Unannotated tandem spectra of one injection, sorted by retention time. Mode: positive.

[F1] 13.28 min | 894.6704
+++, above 20% of base peak: 184.0738
++, 5-20%: 86.0972, 836.6168, 125.0003, 837.6204
+, below 5%: 185.0774

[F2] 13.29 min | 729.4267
+++, above 20% of base peak: 427.2524, 229.0017, 214.9862, 428.2546
++, 5-20%: 303.1811, 213.0068, 184.0739, 197.0121, 265.0744, 281.0699, 297.0646, 198.9915, 171.0142, 247.0123, 59.0613, 232.9974
+, below 5%: 279.0906, 230.9817, 569.3315, 295.0861, 91.9325, 81.0707

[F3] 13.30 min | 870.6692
+++, above 20% of base peak: 184.0738
++, 5-20%: 812.6172, 86.0972, 125.0003, 813.6203
+, below 5%: 185.0772

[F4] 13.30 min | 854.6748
+++, above 20% of base peak: 184.0738
++, 5-20%: 86.0972, 796.6230, 125.0003
+, below 5%: 797.6257, 185.0776, 60.0817

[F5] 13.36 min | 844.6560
+++, above 20% of base peak: 184.0737
++, 5-20%: 786.6022, 86.0972, 125.0002
+, below 5%: 787.6024, 60.0817, 185.0774

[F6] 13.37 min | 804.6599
+++, above 20% of base peak: 184.0738
++, 5-20%: 86.0972, 746.6066, 125.0003
+, below 5%: 747.6109, 185.0773, 60.0817, 146.9822, 104.1077

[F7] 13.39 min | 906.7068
+++, above 20% of base peak: 184.0738
++, 5-20%: 86.0972, 848.6546, 125.0002, 849.6603
+, below 5%: 185.0775, 889.5542

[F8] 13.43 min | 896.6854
+++, above 20% of base peak: 184.0737
++, 5-20%: 838.6331, 86.0972, 125.0003, 839.6367
+, below 5%: 185.0774

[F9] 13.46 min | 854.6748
+++, above 20% of base peak: 184.0737
++, 5-20%: 86.0972, 796.6223, 125.0003
+, below 5%: 797.6301, 185.0771, 60.0817

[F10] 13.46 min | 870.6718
+++, above 20% of base peak: 184.0738
++, 5-20%: 86.0972, 812.6158, 125.0003, 185.0776
+, below 5%: 813.6182

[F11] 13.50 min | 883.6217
+++, above 20% of base peak: 184.0738
++, 5-20%: 86.0972, 125.0003
+, below 5%: 185.0776, 883.6257, 104.1077

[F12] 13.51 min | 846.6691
+++, above 20% of base peak: 184.0738
++, 5-20%: 788.6171, 86.0972, 125.0002, 789.6211
+, below 5%: 185.0772, 60.0816

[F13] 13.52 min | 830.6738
+++, above 20% of base peak: 184.0738
++, 5-20%: 86.0972, 772.6213, 125.0003, 185.0775
+, below 5%: 773.6265, 60.0817, 104.1077

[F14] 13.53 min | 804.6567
+++, above 20% of base peak: 184.0739
++, 5-20%: 86.0972, 746.6072, 125.0003
+, below 5%: 198.0893, 185.0771, 60.0817, 747.6106, 146.9818, 59.0611

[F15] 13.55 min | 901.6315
+++, above 20% of base peak: 184.0738, 833.6525, 86.0972, 650.5860
++, 5-20%: 146.9820, 834.6579, 125.0004, 651.5916, 774.5775, 185.0777
+, below 5%: 71.0736, 682.6102

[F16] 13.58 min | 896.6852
+++, above 20% of base peak: 184.0738
++, 5-20%: 86.0972, 838.6332, 125.0003, 839.6389
+, below 5%: 185.0773, 146.9822, 91.9318

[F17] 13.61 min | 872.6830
+++, above 20% of base peak: 184.0737
++, 5-20%: 86.0972, 814.6332, 125.0002, 815.6358
+, below 5%: 185.0774

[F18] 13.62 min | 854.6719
+++, above 20% of base peak: 184.0738
++, 5-20%: 86.0972, 796.6235, 125.0002
+, below 5%: 797.6238, 185.0773, 60.0816, 104.1078

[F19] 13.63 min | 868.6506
+++, above 20% of base peak: 184.0737
++, 5-20%: 86.0972, 810.6028, 125.0003
+, below 5%: 811.6191, 185.0770

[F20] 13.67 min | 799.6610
+++, above 20% of base peak: 184.0737
++, 5-20%: 86.0972, 125.0003, 185.0773
+, below 5%: 799.6507, 60.0817

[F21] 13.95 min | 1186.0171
+++, above 20% of base peak: 617.5125, 591.4969, 618.5161
++, 5-20%: 592.5003

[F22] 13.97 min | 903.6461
+++, above 20% of base peak: 184.0738, 835.6681, 652.6017, 86.0972, 836.6704, 146.9820
++, 5-20%: 653.6053, 776.5952, 125.0002, 185.0772, 777.5987
+, below 5%: 71.0737, 91.9293, 612.6065, 104.1076, 87.1004

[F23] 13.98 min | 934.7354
+++, above 20% of base peak: 184.0738
++, 5-20%: 86.0972, 876.6859, 125.0003, 877.6873
+, below 5%: 917.5864, 185.0774, 104.1077

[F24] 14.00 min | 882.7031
+++, above 20% of base peak: 184.0738
++, 5-20%: 86.0972, 824.6545, 125.0004
+, below 5%: 825.6547, 185.0775, 104.1074

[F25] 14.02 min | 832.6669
+++, above 20% of base peak: 184.0739, 832.6733, 86.0972
++, 5-20%: 146.9821, 125.0003, 774.6453, 185.0775
+, below 5%: 59.0608, 650.5947, 649.5159, 60.0812, 91.9307, 104.1071, 71.0733

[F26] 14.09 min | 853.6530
+++, above 20% of base peak: 184.0737
++, 5-20%: 86.0972, 125.0002, 185.0772
+, below 5%: 60.0817

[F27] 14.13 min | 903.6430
+++, above 20% of base peak: 184.0736, 835.6675, 86.0971, 652.6016
++, 5-20%: 836.6711, 146.9819, 125.0001, 653.6037, 776.5942, 185.0772
+, below 5%: 71.0738, 91.9294, 777.5962

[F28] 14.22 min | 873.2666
+++, above 20% of base peak: 184.0738
++, 5-20%: 86.0972, 125.0001, 185.0771, 91.9286, 814.6769
+, below 5%: 146.9823, 95.0862

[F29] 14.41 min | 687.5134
+++, above 20% of base peak: 619.5281, 620.5324
++, 5-20%: 90.9774, 91.0580
+, below 5%: 356.3530, 59.0613, 95.0858, 91.9319, 81.0704, 71.0863, 88.1129, 73.0475, 431.0884

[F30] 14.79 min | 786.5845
+++, above 20% of base peak: 184.0738
++, 5-20%: 86.0972, 351.2511, 125.0003, 749.6069
+, below 5%: 750.6100, 95.0861, 399.3631, 279.2325, 367.3377, 60.0817, 81.0707, 185.0777, 352.2548, 385.3473, 88.1129

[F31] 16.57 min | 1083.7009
+++, above 20% of base peak: 90.9774, 226.9518, 158.9644
++, 5-20%: 879.7375
+, below 5%: 83.0867, 91.9319

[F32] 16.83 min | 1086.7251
+++, above 20% of base peak: 90.9774, 226.9522, 158.9646
++, 5-20%: 228.1054
+, below 5%: 881.7591, 882.7563, 517.7682, 915.4326

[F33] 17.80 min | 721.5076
+++, above 20% of base peak: 59.0613
++, 5-20%: 91.9304, 90.9772
+, below 5%: 240.9698, 80.9484, 498.4100, 605.0724, 292.0333, 102.1291, 135.1171, 88.1125, 231.9182, 207.9391

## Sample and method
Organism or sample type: Homo sapiens
Acquired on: Q-Exactive
Preparation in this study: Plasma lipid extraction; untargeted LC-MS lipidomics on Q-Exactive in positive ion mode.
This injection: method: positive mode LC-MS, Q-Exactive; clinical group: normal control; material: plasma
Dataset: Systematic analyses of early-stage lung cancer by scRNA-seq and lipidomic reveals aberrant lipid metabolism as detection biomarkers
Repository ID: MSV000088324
